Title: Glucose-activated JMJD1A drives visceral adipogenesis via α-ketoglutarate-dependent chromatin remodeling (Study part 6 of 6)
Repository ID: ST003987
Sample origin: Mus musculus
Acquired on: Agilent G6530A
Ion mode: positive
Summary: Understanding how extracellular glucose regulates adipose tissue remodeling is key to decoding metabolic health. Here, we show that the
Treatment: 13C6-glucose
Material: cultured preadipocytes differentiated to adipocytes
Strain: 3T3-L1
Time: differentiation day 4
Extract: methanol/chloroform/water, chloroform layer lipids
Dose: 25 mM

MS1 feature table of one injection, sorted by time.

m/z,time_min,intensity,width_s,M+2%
436.340,11.41,6.9e2,33,-
396.351,11.41,3.0e2,15,-
226.199,11.41,2.9e2,3,-
387.280,11.41,2.9e2,5,-
587.526,11.42,4.6e2,6,-
815.628,11.42,4.2e2,7,-
269.215,11.42,4.0e2,39,-
558.510,11.42,3.3e2,3,-
554.493,11.42,3.2e2,9,-
757.558,11.42,2.9e2,11,-
142.122,11.43,4.6e2,23,-
555.497,11.43,2.9e2,9,-
818.606,11.44,6.2e2,11,-
261.149,11.44,4.0e2,8,-
556.503,11.44,3.6e2,3,-
553.491,11.44,3.4e2,7,-
150.029,11.44,3.3e2,7,-
735.579,11.45,4.1e2,7,-
656.525,11.45,2.8e2,13,-
509.456,11.46,7.7e2,7,23
1428.067,11.47,4.3e2,9,-
125.071,11.47,2.8e2,3,-
168.122,11.47,2.7e2,15,-
252.189,11.49,7.8e2,36,-
798.624,11.49,4.7e2,15,-
761.598,11.50,1.3e3,8,-
130.160,11.50,1.1e3,239,-
820.618,11.50,9.6e2,16,-
758.589,11.50,7.0e2,5,-
228.198,11.50,3.2e2,3,-
1404.071,11.51,7.4e2,7,43
561.520,11.51,3.5e2,13,-
724.521,11.51,3.4e2,15,-
584.497,11.52,5.7e2,8,-
782.584,11.52,4.4e2,12,-
453.486,11.52,4.3e2,8,-
846.616,11.52,3.6e2,11,-
821.620,11.53,5.6e2,17,-
111.091,11.53,4.4e2,19,-
269.212,11.53,4.3e2,20,-
